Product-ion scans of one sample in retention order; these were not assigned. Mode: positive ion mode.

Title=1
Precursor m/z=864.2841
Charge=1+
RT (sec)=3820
236.974 Th, 100
804.603 Th, 71
805.594 Th, 67
238.024 Th, 37
238.995 Th, 29
679.668 Th, 20
846.694 Th, 12
311.028 Th, 11
355.053 Th, 10
183.963 Th, 10
//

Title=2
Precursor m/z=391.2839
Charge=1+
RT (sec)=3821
148.957 Th, 100
279.122 Th, 94
113.070 Th, 33
166.990 Th, 22
260.990 Th, 22
71.084 Th, 13
373.247 Th, 9
331.218 Th, 3
279.866 Th, 2
//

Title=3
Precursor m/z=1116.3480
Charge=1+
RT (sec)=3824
1067.312 Th, 100
355.111 Th, 30
429.107 Th, 22
503.219 Th, 21
1021.241 Th, 11
281.106 Th, 10
577.175 Th, 9
1099.115 Th, 8
1098.111 Th, 7
1056.836 Th, 6
//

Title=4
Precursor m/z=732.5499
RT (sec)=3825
184.048 Th, 100
364.261 Th, 27
591.603 Th, 21
714.640 Th, 16
420.335 Th, 10
715.669 Th, 10
392.336 Th, 9
369.419 Th, 8
365.277 Th, 5
393.296 Th, 4
//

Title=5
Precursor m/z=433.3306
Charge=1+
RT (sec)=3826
289.095 Th, 100
275.084 Th, 93
141.067 Th, 74
127.057 Th, 60
320.900 Th, 44
322.960 Th, 34
293.120 Th, 28
307.136 Th, 26
148.989 Th, 19
415.434 Th, 16
//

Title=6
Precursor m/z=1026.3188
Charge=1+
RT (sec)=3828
977.269 Th, 100
237.007 Th, 12
976.664 Th, 11
755.187 Th, 5
978.053 Th, 3
681.206 Th, 3
//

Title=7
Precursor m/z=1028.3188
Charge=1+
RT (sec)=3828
237.079 Th, 100
238.079 Th, 21
239.075 Th, 18
163.059 Th, 4
311.097 Th, 4
149.045 Th, 4
223.063 Th, 3
225.045 Th, 2
299.063 Th, 2
//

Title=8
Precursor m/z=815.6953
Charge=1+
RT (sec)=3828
184.008 Th, 100
797.738 Th, 13
185.016 Th, 10
796.787 Th, 5
630.576 Th, 3
186.048 Th, 3
//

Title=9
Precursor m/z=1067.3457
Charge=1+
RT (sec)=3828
1050.035 Th, 100
635.690 Th, 95
256.266 Th, 36
757.636 Th, 36
1048.883 Th, 30
837.663 Th, 30
1011.643 Th, 30
1008.019 Th, 21
780.688 Th, 20
1031.043 Th, 18
//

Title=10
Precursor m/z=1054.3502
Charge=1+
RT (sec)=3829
978.121 Th, 100
355.035 Th, 12
726.326 Th, 9
993.042 Th, 7
1038.088 Th, 7
996.880 Th, 7
281.055 Th, 6
1037.135 Th, 6
616.689 Th, 5
853.643 Th, 5
//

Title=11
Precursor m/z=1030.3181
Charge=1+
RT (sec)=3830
237.079 Th, 100
239.076 Th, 42
238.080 Th, 37
313.094 Th, 5
163.062 Th, 4
240.075 Th, 4
311.099 Th, 4
223.063 Th, 4
170.019 Th, 3
93.107 Th, 2
//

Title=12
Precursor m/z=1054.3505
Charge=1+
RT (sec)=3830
977.303 Th, 100
1036.755 Th, 12
535.225 Th, 9
429.344 Th, 7
978.271 Th, 7
994.475 Th, 7
237.098 Th, 6
996.929 Th, 5
681.245 Th, 5
969.708 Th, 5
//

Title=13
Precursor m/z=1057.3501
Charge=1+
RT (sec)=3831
980.333 Th, 100
979.704 Th, 15
757.408 Th, 7
649.549 Th, 7
997.440 Th, 6
371.025 Th, 6
999.249 Th, 6
503.214 Th, 6
447.279 Th, 5
987.490 Th, 5
//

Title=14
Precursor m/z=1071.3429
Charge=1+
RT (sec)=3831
994.313 Th, 100
371.177 Th, 80
445.240 Th, 68
790.650 Th, 58
978.516 Th, 54
1054.092 Th, 47
342.052 Th, 39
889.898 Th, 37
446.237 Th, 37
1015.229 Th, 29
//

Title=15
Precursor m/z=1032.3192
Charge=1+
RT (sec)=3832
237.079 Th, 100
239.076 Th, 66
238.080 Th, 46
240.077 Th, 21
241.072 Th, 8
313.094 Th, 6
223.064 Th, 5
163.061 Th, 4
1017.232 Th, 4
1016.206 Th, 3
//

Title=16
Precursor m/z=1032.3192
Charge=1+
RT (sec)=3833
983.305 Th, 100
1032.327 Th, 67
982.524 Th, 15
237.030 Th, 4
239.017 Th, 3
238.115 Th, 3
981.302 Th, 2
//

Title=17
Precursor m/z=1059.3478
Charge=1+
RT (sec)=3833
982.071 Th, 100
999.620 Th, 12
565.213 Th, 11
1003.694 Th, 10
980.018 Th, 10
553.007 Th, 9
366.330 Th, 9
982.707 Th, 9
960.818 Th, 7
519.163 Th, 7
//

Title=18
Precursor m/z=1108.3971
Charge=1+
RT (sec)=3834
1091.987 Th, 100
1010.469 Th, 93
802.537 Th, 91
853.542 Th, 54
1091.021 Th, 47
1046.056 Th, 46
835.712 Th, 44
1044.506 Th, 39
1074.045 Th, 39
1076.714 Th, 38
//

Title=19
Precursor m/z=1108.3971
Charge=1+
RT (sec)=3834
836.939 Th, 100
835.773 Th, 88
1090.302 Th, 56
1048.366 Th, 52
1021.939 Th, 50
1090.980 Th, 38
645.844 Th, 34
879.664 Th, 31
886.103 Th, 30
707.480 Th, 28
//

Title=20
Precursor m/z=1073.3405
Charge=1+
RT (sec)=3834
1073.327 Th, 100
371.174 Th, 86
1024.311 Th, 76
996.286 Th, 75
355.074 Th, 64
447.278 Th, 64
1055.998 Th, 58
504.209 Th, 53
446.146 Th, 44
356.194 Th, 41
//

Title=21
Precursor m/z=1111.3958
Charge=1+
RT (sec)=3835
1093.111 Th, 100
1094.370 Th, 69
1051.361 Th, 63
799.936 Th, 61
1103.217 Th, 49
844.575 Th, 43
528.521 Th, 43
995.869 Th, 43
1057.208 Th, 42
855.601 Th, 41
//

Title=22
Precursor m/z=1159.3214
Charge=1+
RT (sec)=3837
1112.194 Th, 100
371.211 Th, 55
430.072 Th, 51
1102.115 Th, 44
429.176 Th, 44
504.034 Th, 41
999.060 Th, 40
1126.458 Th, 38
1076.009 Th, 37
355.077 Th, 37
//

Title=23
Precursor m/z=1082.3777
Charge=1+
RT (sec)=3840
1065.062 Th, 100
1064.111 Th, 86
1022.139 Th, 51
835.757 Th, 42
810.837 Th, 26
1023.938 Th, 23
997.736 Th, 22
1045.838 Th, 16
1005.489 Th, 16
1036.133 Th, 14
//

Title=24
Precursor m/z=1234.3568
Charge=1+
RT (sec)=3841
1186.490 Th, 100
707.441 Th, 16
1180.092 Th, 15
429.080 Th, 14
356.216 Th, 12
623.542 Th, 12
1175.624 Th, 11
1205.582 Th, 10
1217.223 Th, 9
681.377 Th, 8
//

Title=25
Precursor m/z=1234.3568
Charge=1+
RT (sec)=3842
1185.390 Th, 100
503.413 Th, 36
1154.186 Th, 27
888.897 Th, 22
355.115 Th, 20
519.228 Th, 18
815.445 Th, 17
993.651 Th, 17
429.106 Th, 17
1016.822 Th, 15
//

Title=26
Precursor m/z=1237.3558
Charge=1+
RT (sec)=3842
1188.368 Th, 100
1219.688 Th, 45
445.063 Th, 25
1177.472 Th, 17
836.934 Th, 17
578.218 Th, 15
429.890 Th, 13
1133.050 Th, 12
504.128 Th, 12
405.019 Th, 10
//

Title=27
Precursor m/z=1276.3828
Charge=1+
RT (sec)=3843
968.753 Th, 100
1217.839 Th, 67
1218.890 Th, 64
1258.982 Th, 61
970.782 Th, 53
1160.238 Th, 52
1000.134 Th, 51
1059.178 Th, 46
1213.350 Th, 42
1245.426 Th, 40
//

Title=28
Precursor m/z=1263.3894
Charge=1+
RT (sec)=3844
429.059 Th, 100
1186.576 Th, 31
355.101 Th, 28
430.197 Th, 24
371.255 Th, 16
281.081 Th, 15
503.180 Th, 13
356.194 Th, 12
372.255 Th, 11
612.785 Th, 9
//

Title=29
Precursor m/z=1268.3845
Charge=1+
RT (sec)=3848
1205.412 Th, 100
431.251 Th, 38
430.107 Th, 35
432.958 Th, 34
506.025 Th, 31
1191.324 Th, 30
281.041 Th, 28
1250.669 Th, 28
1052.153 Th, 27
1251.669 Th, 22
//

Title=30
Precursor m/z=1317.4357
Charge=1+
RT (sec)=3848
1299.297 Th, 100
1141.039 Th, 97
1080.081 Th, 77
1286.051 Th, 76
979.523 Th, 62
395.173 Th, 62
1156.889 Th, 55
1173.222 Th, 54
891.826 Th, 49
940.886 Th, 46
//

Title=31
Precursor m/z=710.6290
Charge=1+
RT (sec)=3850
665.541 Th, 100
577.540 Th, 40
439.448 Th, 22
438.425 Th, 21
693.731 Th, 20
410.403 Th, 19
411.322 Th, 17
664.569 Th, 14
692.731 Th, 14
409.308 Th, 13
//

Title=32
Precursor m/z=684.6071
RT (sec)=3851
359.028 Th, 100
355.069 Th, 83
429.088 Th, 80
341.018 Th, 68
410.334 Th, 67
579.525 Th, 63
411.337 Th, 57
384.319 Th, 49
221.084 Th, 40
385.321 Th, 35
//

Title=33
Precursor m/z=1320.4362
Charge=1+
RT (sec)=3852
1303.097 Th, 100
1302.151 Th, 93
1272.195 Th, 65
823.701 Th, 55
956.885 Th, 55
1080.388 Th, 55
861.230 Th, 51
1189.222 Th, 49
1134.087 Th, 48
725.529 Th, 44
//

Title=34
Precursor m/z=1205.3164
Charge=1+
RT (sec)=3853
371.265 Th, 100
1187.955 Th, 99
355.145 Th, 71
267.007 Th, 65
343.087 Th, 57
945.928 Th, 52
1071.243 Th, 49
445.214 Th, 49
431.183 Th, 45
341.025 Th, 42
//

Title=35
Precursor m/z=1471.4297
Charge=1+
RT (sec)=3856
873.562 Th, 100
599.601 Th, 38
1416.720 Th, 22
899.593 Th, 18
1417.647 Th, 10
898.522 Th, 10
874.454 Th, 8
879.632 Th, 8
600.502 Th, 7
593.410 Th, 6
//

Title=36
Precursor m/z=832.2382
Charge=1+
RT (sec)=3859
355.070 Th, 100
299.062 Th, 42
221.084 Th, 39
281.051 Th, 36
149.045 Th, 33
285.010 Th, 25
359.029 Th, 25
415.037 Th, 21
239.095 Th, 20
225.043 Th, 18
//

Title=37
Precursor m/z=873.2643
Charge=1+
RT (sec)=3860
813.732 Th, 100
731.913 Th, 46
855.038 Th, 43
855.942 Th, 40
814.788 Th, 35
810.895 Th, 20
830.770 Th, 20
599.643 Th, 19
690.471 Th, 18
785.061 Th, 17
//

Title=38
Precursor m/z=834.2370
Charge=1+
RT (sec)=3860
355.070 Th, 100
357.067 Th, 62
221.084 Th, 57
149.045 Th, 56
299.062 Th, 55
356.070 Th, 46
281.051 Th, 43
285.010 Th, 30
239.095 Th, 27
359.028 Th, 26
//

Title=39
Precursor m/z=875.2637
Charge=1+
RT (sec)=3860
733.687 Th, 100
831.640 Th, 68
832.687 Th, 47
734.780 Th, 36
857.865 Th, 9
601.568 Th, 7
788.528 Th, 5
184.186 Th, 5
856.651 Th, 5
756.945 Th, 5
//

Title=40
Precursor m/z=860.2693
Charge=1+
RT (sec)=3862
801.585 Th, 100
772.620 Th, 52
773.578 Th, 35
355.026 Th, 34
800.493 Th, 32
674.680 Th, 30
675.607 Th, 20
841.922 Th, 18
815.113 Th, 16
652.636 Th, 14
//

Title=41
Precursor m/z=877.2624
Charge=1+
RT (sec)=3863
735.731 Th, 100
736.768 Th, 96
859.788 Th, 42
833.820 Th, 28
817.850 Th, 24
816.879 Th, 19
371.278 Th, 17
621.601 Th, 16
834.749 Th, 13
842.062 Th, 11
//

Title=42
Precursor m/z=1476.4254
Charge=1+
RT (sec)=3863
876.591 Th, 100
875.656 Th, 91
877.538 Th, 62
1476.439 Th, 49
874.653 Th, 48
602.649 Th, 47
601.674 Th, 39
603.608 Th, 32
1416.431 Th, 24
878.564 Th, 22
//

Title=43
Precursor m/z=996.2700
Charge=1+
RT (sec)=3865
236.997 Th, 100
311.023 Th, 17
355.042 Th, 15
371.084 Th, 11
429.156 Th, 10
445.126 Th, 9
341.070 Th, 8
459.206 Th, 7
503.085 Th, 6
281.041 Th, 6
//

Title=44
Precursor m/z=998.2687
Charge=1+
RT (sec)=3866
237.021 Th, 100
237.996 Th, 27
238.983 Th, 20
311.090 Th, 14
355.103 Th, 10
281.039 Th, 6
313.078 Th, 6
683.147 Th, 6
341.090 Th, 6
371.103 Th, 6
//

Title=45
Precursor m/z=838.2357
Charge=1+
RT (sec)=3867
654.612 Th, 100
778.605 Th, 38
146.982 Th, 36
357.068 Th, 16
358.068 Th, 12
184.073 Th, 12
359.065 Th, 10
149.045 Th, 10
653.603 Th, 10
655.629 Th, 10
//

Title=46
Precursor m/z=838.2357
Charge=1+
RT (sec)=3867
778.713 Th, 100
779.656 Th, 54
357.096 Th, 46
358.084 Th, 34
359.090 Th, 32
356.096 Th, 19
355.114 Th, 13
283.045 Th, 12
360.111 Th, 10
777.890 Th, 8
//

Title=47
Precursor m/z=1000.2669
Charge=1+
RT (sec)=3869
237.079 Th, 100
239.076 Th, 40
238.079 Th, 35
240.077 Th, 6
223.063 Th, 4
311.097 Th, 4
907.783 Th, 3
923.882 Th, 3
721.791 Th, 2
918.256 Th, 2
//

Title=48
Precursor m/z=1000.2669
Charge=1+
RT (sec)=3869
237.030 Th, 100
239.011 Th, 66
238.041 Th, 46
312.150 Th, 14
311.062 Th, 12
313.154 Th, 11
240.052 Th, 11
838.733 Th, 10
357.046 Th, 10
447.143 Th, 8
//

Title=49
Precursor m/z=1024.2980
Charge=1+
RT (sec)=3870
1005.857 Th, 100
947.309 Th, 53
836.794 Th, 51
1006.691 Th, 33
1008.072 Th, 31
835.866 Th, 30
961.953 Th, 26
964.945 Th, 24
237.047 Th, 24
963.877 Th, 23
//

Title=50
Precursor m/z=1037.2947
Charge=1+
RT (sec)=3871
1019.002 Th, 100
1019.909 Th, 56
974.861 Th, 28
977.861 Th, 23
784.706 Th, 21
977.016 Th, 17
428.505 Th, 17
875.121 Th, 17
979.764 Th, 16
949.160 Th, 13
//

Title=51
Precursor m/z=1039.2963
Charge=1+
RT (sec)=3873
1021.963 Th, 100
1021.146 Th, 92
835.921 Th, 79
965.278 Th, 48
940.888 Th, 47
357.292 Th, 43
715.273 Th, 43
431.522 Th, 42
814.691 Th, 33
1002.868 Th, 31
//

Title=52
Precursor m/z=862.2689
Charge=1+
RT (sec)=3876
803.705 Th, 100
802.750 Th, 96
677.687 Th, 47
843.878 Th, 23
605.676 Th, 22
575.515 Th, 21
844.747 Th, 18
655.596 Th, 17
357.121 Th, 17
207.972 Th, 16
//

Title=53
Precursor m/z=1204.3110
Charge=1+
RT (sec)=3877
371.099 Th, 100
445.182 Th, 63
446.190 Th, 37
430.232 Th, 34
429.069 Th, 31
355.115 Th, 27
281.092 Th, 26
372.121 Th, 24
341.088 Th, 23
1188.074 Th, 23
//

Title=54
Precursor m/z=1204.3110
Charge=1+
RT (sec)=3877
355.134 Th, 100
445.164 Th, 98
371.128 Th, 98
429.229 Th, 93
341.104 Th, 73
519.244 Th, 30
1186.330 Th, 25
415.118 Th, 21
267.009 Th, 20
281.095 Th, 18
//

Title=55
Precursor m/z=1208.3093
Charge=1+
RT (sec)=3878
447.134 Th, 100
1190.409 Th, 82
341.873 Th, 48
1166.160 Th, 39
355.195 Th, 36
446.362 Th, 35
429.141 Th, 34
357.115 Th, 28
445.111 Th, 27
855.718 Th, 27
//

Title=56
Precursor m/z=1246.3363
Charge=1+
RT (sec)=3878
1159.547 Th, 100
1204.316 Th, 87
1229.062 Th, 62
1230.732 Th, 61
794.883 Th, 48
1186.926 Th, 45
957.817 Th, 43
1059.900 Th, 42
865.009 Th, 41
856.949 Th, 39
//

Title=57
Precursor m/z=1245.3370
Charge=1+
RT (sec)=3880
1228.982 Th, 100
844.021 Th, 86
1074.291 Th, 81
834.537 Th, 75
1228.366 Th, 72
838.759 Th, 69
908.901 Th, 68
825.011 Th, 61
1226.107 Th, 58
948.364 Th, 56
//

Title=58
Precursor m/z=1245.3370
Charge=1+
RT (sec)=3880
940.952 Th, 100
1025.199 Th, 91
917.823 Th, 78
1228.145 Th, 66
1173.962 Th, 66
816.823 Th, 61
1076.415 Th, 58
890.399 Th, 58
612.712 Th, 56
1185.158 Th, 55
//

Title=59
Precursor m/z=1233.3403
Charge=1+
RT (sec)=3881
1215.149 Th, 100
445.089 Th, 64
342.053 Th, 51
281.034 Th, 50
267.087 Th, 35
354.996 Th, 35
825.713 Th, 32
371.073 Th, 32
784.556 Th, 30
504.078 Th, 30
//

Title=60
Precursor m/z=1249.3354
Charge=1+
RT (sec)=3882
1119.168 Th, 100
1231.119 Th, 92
1189.388 Th, 64
1206.375 Th, 57
1188.242 Th, 51
969.783 Th, 47
543.445 Th, 46
596.148 Th, 44
455.340 Th, 43
795.184 Th, 40
//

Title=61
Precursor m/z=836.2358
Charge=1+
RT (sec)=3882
652.600 Th, 100
653.604 Th, 37
776.592 Th, 33
146.982 Th, 14
777.595 Th, 11
357.068 Th, 9
184.073 Th, 7
355.070 Th, 5
221.084 Th, 4
149.045 Th, 4
//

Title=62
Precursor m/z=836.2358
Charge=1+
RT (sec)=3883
776.613 Th, 100
777.599 Th, 51
651.543 Th, 11
357.020 Th, 10
652.605 Th, 5
355.103 Th, 5
356.044 Th, 5
358.041 Th, 4
359.094 Th, 3
653.606 Th, 2
//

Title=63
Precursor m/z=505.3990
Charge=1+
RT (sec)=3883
487.439 Th, 100
283.077 Th, 83
460.387 Th, 65
417.104 Th, 57
281.008 Th, 50
488.412 Th, 35
447.220 Th, 28
489.212 Th, 21
445.318 Th, 16
496.594 Th, 15
//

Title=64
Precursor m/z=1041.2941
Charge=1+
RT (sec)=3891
1022.965 Th, 100
1024.056 Th, 96
656.605 Th, 95
992.296 Th, 73
657.762 Th, 37
836.857 Th, 28
981.954 Th, 28
981.014 Th, 27
837.883 Th, 25
964.245 Th, 23
//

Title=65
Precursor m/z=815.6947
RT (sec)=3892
184.002 Th, 100
797.700 Th, 18
185.001 Th, 12
630.537 Th, 9
796.748 Th, 4
185.970 Th, 4
//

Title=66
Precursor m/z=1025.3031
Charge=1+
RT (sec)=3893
977.267 Th, 100
1008.088 Th, 15
237.167 Th, 9
1008.969 Th, 7
937.995 Th, 5
755.299 Th, 5
864.854 Th, 4
681.220 Th, 4
966.354 Th, 3
969.627 Th, 3
//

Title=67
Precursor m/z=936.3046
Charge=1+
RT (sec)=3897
237.079 Th, 100
305.980 Th, 48
306.979 Th, 9
759.587 Th, 6
333.203 Th, 6
311.100 Th, 5
653.478 Th, 5
104.107 Th, 5
491.989 Th, 4
276.876 Th, 4
//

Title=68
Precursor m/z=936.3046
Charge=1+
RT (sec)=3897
237.000 Th, 100
311.061 Th, 14
917.725 Th, 14
918.692 Th, 13
371.066 Th, 12
445.079 Th, 10
305.997 Th, 10
607.102 Th, 8
354.956 Th, 7
429.078 Th, 7
//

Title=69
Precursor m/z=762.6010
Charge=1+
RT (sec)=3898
183.968 Th, 100
663.469 Th, 26
762.604 Th, 11
577.535 Th, 10
184.845 Th, 5
621.618 Th, 4
745.633 Th, 4
744.687 Th, 4
717.710 Th, 3
607.435 Th, 3
//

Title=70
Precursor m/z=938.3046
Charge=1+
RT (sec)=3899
236.966 Th, 100
238.023 Th, 27
239.068 Th, 24
919.859 Th, 16
311.110 Th, 12
920.871 Th, 11
207.067 Th, 10
879.639 Th, 9
306.105 Th, 9
878.662 Th, 8
//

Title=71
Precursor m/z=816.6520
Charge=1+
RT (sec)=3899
184.045 Th, 100
185.031 Th, 14
676.716 Th, 5
799.786 Th, 5
798.827 Th, 4
561.511 Th, 3
632.650 Th, 3
757.823 Th, 3
186.074 Th, 3
//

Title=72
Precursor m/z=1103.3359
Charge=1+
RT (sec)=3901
237.079 Th, 100
238.079 Th, 36
239.075 Th, 19
223.063 Th, 6
311.098 Th, 6
163.060 Th, 5
149.045 Th, 4
312.098 Th, 4
240.077 Th, 3
281.052 Th, 2
//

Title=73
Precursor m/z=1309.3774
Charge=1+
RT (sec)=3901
1261.407 Th, 100
1275.328 Th, 48
1260.425 Th, 34
355.152 Th, 22
964.314 Th, 14
1168.921 Th, 10
503.682 Th, 10
1292.260 Th, 8
318.117 Th, 8
430.701 Th, 7
//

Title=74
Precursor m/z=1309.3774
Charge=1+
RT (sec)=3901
1260.441 Th, 100
1259.736 Th, 51
1274.357 Th, 36
502.915 Th, 18
355.134 Th, 18
429.240 Th, 16
504.231 Th, 12
356.163 Th, 10
341.053 Th, 10
1250.146 Th, 9
//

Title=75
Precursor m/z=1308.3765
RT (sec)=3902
1259.374 Th, 100
1258.362 Th, 25
429.153 Th, 23
503.177 Th, 20
1273.352 Th, 19
355.025 Th, 17
1243.178 Th, 17
1308.372 Th, 10
1272.642 Th, 9
340.989 Th, 7
//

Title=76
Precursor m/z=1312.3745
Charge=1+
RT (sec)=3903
1263.375 Th, 100
1262.498 Th, 70
1277.552 Th, 52
356.191 Th, 25
1247.867 Th, 24
281.064 Th, 24
342.004 Th, 20
1252.583 Th, 18
506.118 Th, 17
447.255 Th, 17
//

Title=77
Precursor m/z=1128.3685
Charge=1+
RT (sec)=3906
1052.292 Th, 100
1084.751 Th, 23
1083.946 Th, 15
237.093 Th, 7
915.136 Th, 6
1030.875 Th, 6
862.604 Th, 4
1050.802 Th, 4
830.325 Th, 4
980.132 Th, 4
//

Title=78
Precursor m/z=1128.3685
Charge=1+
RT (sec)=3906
1051.402 Th, 100
1083.897 Th, 23
829.447 Th, 11
755.240 Th, 8
429.282 Th, 6
865.890 Th, 6
1110.216 Th, 6
839.772 Th, 6
1067.237 Th, 5
311.218 Th, 5
//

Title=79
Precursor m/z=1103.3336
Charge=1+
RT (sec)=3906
237.079 Th, 100
239.076 Th, 55
238.079 Th, 42
240.078 Th, 12
163.060 Th, 9
223.063 Th, 6
507.212 Th, 4
770.562 Th, 4
467.536 Th, 4
721.451 Th, 4
//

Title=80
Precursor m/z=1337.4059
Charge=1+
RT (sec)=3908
429.241 Th, 100
1261.383 Th, 71
1275.372 Th, 56
355.186 Th, 51
430.097 Th, 43
357.012 Th, 34
1245.579 Th, 27
341.298 Th, 18
503.192 Th, 15
356.193 Th, 15
//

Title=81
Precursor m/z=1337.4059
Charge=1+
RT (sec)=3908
429.207 Th, 100
355.138 Th, 63
503.201 Th, 48
1259.798 Th, 42
504.157 Th, 39
356.114 Th, 35
430.089 Th, 29
372.141 Th, 22
1274.473 Th, 22
282.128 Th, 19
//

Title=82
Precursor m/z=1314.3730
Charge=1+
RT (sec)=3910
1279.263 Th, 100
1265.050 Th, 85
284.134 Th, 51
1255.127 Th, 41
459.180 Th, 33
845.872 Th, 28
432.046 Th, 27
1026.894 Th, 26
503.145 Th, 25
328.936 Th, 22
//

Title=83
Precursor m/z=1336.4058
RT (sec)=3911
429.126 Th, 100
355.063 Th, 88
503.137 Th, 49
1259.217 Th, 47
1273.401 Th, 47
341.039 Th, 21
325.026 Th, 19
415.098 Th, 17
371.135 Th, 16
445.178 Th, 14
//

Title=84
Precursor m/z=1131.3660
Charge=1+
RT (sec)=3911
1054.211 Th, 100
1086.847 Th, 20
1070.904 Th, 17
311.088 Th, 12
1082.401 Th, 7
610.289 Th, 6
317.280 Th, 5
1113.318 Th, 5
781.591 Th, 5
237.037 Th, 4
//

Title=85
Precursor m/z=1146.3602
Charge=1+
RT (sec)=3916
371.100 Th, 100
505.115 Th, 96
429.173 Th, 91
1129.420 Th, 81
355.245 Th, 78
997.515 Th, 77
1057.798 Th, 68
608.272 Th, 63
1128.039 Th, 61
1060.821 Th, 58
//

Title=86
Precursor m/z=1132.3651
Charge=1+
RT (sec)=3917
1056.362 Th, 100
1115.123 Th, 35
1116.027 Th, 19
1054.790 Th, 15
997.987 Th, 13
950.382 Th, 11
1033.922 Th, 11
1089.793 Th, 11
1043.297 Th, 11
1098.353 Th, 11
//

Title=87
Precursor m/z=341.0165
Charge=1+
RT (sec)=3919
324.857 Th, 100
323.247 Th, 94
281.217 Th, 48
325.987 Th, 45
322.312 Th, 27
298.990 Th, 24
285.291 Th, 21
209.049 Th, 17
267.128 Th, 15
109.126 Th, 14
//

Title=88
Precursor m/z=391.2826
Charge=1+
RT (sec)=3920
279.089 Th, 100
148.943 Th, 98
113.062 Th, 36
260.958 Th, 24
166.993 Th, 22
373.196 Th, 11
374.249 Th, 2
279.892 Th, 2
331.208 Th, 2
//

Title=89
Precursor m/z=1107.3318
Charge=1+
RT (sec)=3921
237.079 Th, 100
239.076 Th, 79
123.032 Th, 71
238.081 Th, 50
323.754 Th, 19
240.076 Th, 18
139.058 Th, 18
147.079 Th, 18
188.839 Th, 18
478.879 Th, 17
//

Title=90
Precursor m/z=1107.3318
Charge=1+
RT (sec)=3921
1107.347 Th, 100
1058.333 Th, 89
1057.694 Th, 19
1056.506 Th, 4
239.063 Th, 2
//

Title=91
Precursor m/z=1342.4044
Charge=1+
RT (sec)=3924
1279.114 Th, 100
1324.166 Th, 100
1265.431 Th, 76
1282.241 Th, 60
357.086 Th, 56
355.205 Th, 51
431.003 Th, 49
356.183 Th, 44
430.218 Th, 43
770.920 Th, 40
//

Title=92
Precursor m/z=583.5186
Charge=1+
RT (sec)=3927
285.214 Th, 100
565.564 Th, 64
267.155 Th, 62
523.547 Th, 44
327.331 Th, 38
520.490 Th, 25
538.565 Th, 15
547.506 Th, 13
537.535 Th, 12
566.511 Th, 12
//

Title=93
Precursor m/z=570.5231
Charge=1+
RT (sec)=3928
553.399 Th, 100
552.528 Th, 66
507.482 Th, 29
371.299 Th, 17
311.317 Th, 17
525.407 Th, 14
471.335 Th, 10
510.480 Th, 9
512.365 Th, 9
297.220 Th, 8
//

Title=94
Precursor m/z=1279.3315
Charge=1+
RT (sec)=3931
429.162 Th, 100
371.175 Th, 97
504.270 Th, 78
445.173 Th, 68
430.233 Th, 67
372.174 Th, 58
519.273 Th, 54
355.101 Th, 54
1262.143 Th, 50
356.151 Th, 42
//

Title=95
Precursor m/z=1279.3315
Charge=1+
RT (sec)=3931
355.032 Th, 100
429.144 Th, 50
445.208 Th, 45
446.122 Th, 36
341.091 Th, 29
325.017 Th, 24
281.100 Th, 24
372.072 Th, 23
519.245 Th, 20
503.149 Th, 20
//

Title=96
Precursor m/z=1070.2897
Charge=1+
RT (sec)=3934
237.075 Th, 100
238.063 Th, 34
311.259 Th, 17
355.092 Th, 14
371.135 Th, 13
312.212 Th, 12
429.161 Th, 11
385.219 Th, 11
756.320 Th, 8
430.182 Th, 7
//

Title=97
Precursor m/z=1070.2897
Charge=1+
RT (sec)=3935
237.018 Th, 100
355.044 Th, 25
311.075 Th, 21
429.113 Th, 14
371.153 Th, 14
445.216 Th, 12
385.105 Th, 9
607.153 Th, 9
340.992 Th, 8
681.250 Th, 8
//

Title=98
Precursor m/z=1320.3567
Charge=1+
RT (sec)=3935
1033.898 Th, 100
1042.378 Th, 89
1277.384 Th, 59
1303.258 Th, 36
603.383 Th, 36
1272.510 Th, 34
327.114 Th, 33
1090.162 Th, 30
612.620 Th, 30
1069.334 Th, 27
//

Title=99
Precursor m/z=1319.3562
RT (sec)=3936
1319.344 Th, 100
1301.253 Th, 23
712.007 Th, 23
935.618 Th, 16
1231.282 Th, 11
401.151 Th, 11
1173.412 Th, 10
1028.164 Th, 9
1131.830 Th, 9
1275.801 Th, 8
//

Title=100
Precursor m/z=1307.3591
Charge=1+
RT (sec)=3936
371.203 Th, 100
341.057 Th, 57
1288.925 Th, 56
1289.569 Th, 48
355.007 Th, 46
356.116 Th, 44
1246.451 Th, 43
1088.829 Th, 37
1274.844 Th, 36
446.175 Th, 35
//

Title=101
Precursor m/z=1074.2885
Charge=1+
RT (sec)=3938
237.079 Th, 100
239.076 Th, 36
238.079 Th, 32
240.077 Th, 6
223.062 Th, 5
311.097 Th, 4
355.070 Th, 3
241.069 Th, 3
313.097 Th, 2
285.010 Th, 2
//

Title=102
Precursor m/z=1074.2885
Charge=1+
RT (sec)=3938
237.081 Th, 100
239.003 Th, 55
238.041 Th, 54
357.136 Th, 19
311.093 Th, 13
313.171 Th, 12
431.104 Th, 12
608.872 Th, 11
240.065 Th, 10
461.210 Th, 9
//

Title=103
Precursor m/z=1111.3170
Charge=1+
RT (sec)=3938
1067.950 Th, 100
1094.350 Th, 68
938.512 Th, 64
929.737 Th, 61
429.284 Th, 60
1053.921 Th, 51
823.789 Th, 41
1001.943 Th, 41
917.123 Th, 40
826.002 Th, 40
//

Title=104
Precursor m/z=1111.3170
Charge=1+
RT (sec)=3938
1093.982 Th, 100
1093.230 Th, 84
1062.040 Th, 76
980.048 Th, 75
837.619 Th, 67
905.924 Th, 66
780.783 Th, 64
1076.411 Th, 54
707.506 Th, 49
1051.258 Th, 46
//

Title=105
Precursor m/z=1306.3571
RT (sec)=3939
1287.968 Th, 100
445.216 Th, 99
355.047 Th, 73
371.141 Th, 71
429.109 Th, 44
1289.241 Th, 40
1290.234 Th, 38
1246.292 Th, 32
325.015 Th, 32
896.065 Th, 31
//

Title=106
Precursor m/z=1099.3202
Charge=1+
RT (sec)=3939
1081.063 Th, 100
1038.949 Th, 67
1082.041 Th, 53
1063.984 Th, 51
1022.104 Th, 43
1035.999 Th, 41
1063.019 Th, 37
837.660 Th, 30
783.964 Th, 27
1014.891 Th, 26
//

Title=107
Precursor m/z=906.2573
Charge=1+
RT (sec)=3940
355.070 Th, 100
359.028 Th, 84
221.084 Th, 60
341.018 Th, 57
149.045 Th, 48
299.062 Th, 45
225.043 Th, 40
281.051 Th, 38
285.009 Th, 33
429.088 Th, 30
//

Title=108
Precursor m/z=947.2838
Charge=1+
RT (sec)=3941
928.940 Th, 100
883.788 Th, 80
899.920 Th, 73
887.442 Th, 68
663.370 Th, 66
687.811 Th, 61
641.625 Th, 56
901.869 Th, 52
551.392 Th, 45
723.463 Th, 43
//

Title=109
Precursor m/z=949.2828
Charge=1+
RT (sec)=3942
931.907 Th, 100
930.981 Th, 85
889.709 Th, 66
864.844 Th, 53
921.133 Th, 49
844.986 Th, 48
742.697 Th, 41
689.594 Th, 39
347.122 Th, 37
717.860 Th, 34
//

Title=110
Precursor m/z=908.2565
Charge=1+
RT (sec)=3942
149.045 Th, 100
221.084 Th, 79
359.028 Th, 68
225.043 Th, 65
299.062 Th, 59
285.009 Th, 58
341.018 Th, 49
281.051 Th, 45
355.070 Th, 42
361.026 Th, 38
//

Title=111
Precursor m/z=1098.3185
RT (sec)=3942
1080.104 Th, 100
1038.242 Th, 35
1081.005 Th, 32
1021.345 Th, 31
1066.962 Th, 18
429.061 Th, 17
1038.995 Th, 15
355.095 Th, 14
1062.895 Th, 14
1053.623 Th, 14
//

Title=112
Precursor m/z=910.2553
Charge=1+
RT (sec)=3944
357.067 Th, 100
149.045 Th, 90
221.084 Th, 88
361.026 Th, 84
359.030 Th, 67
356.070 Th, 67
355.070 Th, 63
343.015 Th, 54
225.043 Th, 51
360.028 Th, 49
//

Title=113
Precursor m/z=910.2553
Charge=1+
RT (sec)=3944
431.097 Th, 100
430.133 Th, 56
432.096 Th, 54
357.057 Th, 47
433.087 Th, 41
429.085 Th, 38
355.054 Th, 32
342.996 Th, 26
356.096 Th, 23
358.093 Th, 20
//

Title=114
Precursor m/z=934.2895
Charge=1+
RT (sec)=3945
916.967 Th, 100
916.055 Th, 89
429.056 Th, 61
355.162 Th, 46
674.658 Th, 38
605.668 Th, 36
890.469 Th, 36
805.691 Th, 33
633.565 Th, 28
416.287 Th, 27
//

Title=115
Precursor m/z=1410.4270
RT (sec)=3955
1112.301 Th, 100
835.698 Th, 70
879.200 Th, 34
//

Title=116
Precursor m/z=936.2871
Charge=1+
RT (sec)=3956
683.503 Th, 100
908.359 Th, 69
900.652 Th, 69
918.843 Th, 68
696.490 Th, 56
882.679 Th, 53
535.634 Th, 50
306.942 Th, 47
870.141 Th, 46
600.559 Th, 45
//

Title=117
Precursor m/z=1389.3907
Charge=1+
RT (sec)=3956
1297.593 Th, 100
1191.439 Th, 37
1311.104 Th, 26
441.514 Th, 26
598.857 Th, 26
1357.753 Th, 25
331.920 Th, 24
518.061 Th, 23
230.230 Th, 23
313.030 Th, 22
//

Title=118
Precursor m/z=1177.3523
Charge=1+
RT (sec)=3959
237.079 Th, 100
238.079 Th, 37
239.075 Th, 19
223.064 Th, 8
163.060 Th, 6
311.098 Th, 5
149.045 Th, 4
221.084 Th, 3
225.045 Th, 3
312.095 Th, 3
//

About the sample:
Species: Mus musculus
Mass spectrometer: LTQ Orbitrap Velos Pro
Method: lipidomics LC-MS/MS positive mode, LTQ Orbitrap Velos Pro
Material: lung
Time: 7 days
Treatment: mock inoculation (PBS)
Dataset: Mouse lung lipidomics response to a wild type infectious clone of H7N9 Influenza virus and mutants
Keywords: omics, lipidomics, H7N9
Accession: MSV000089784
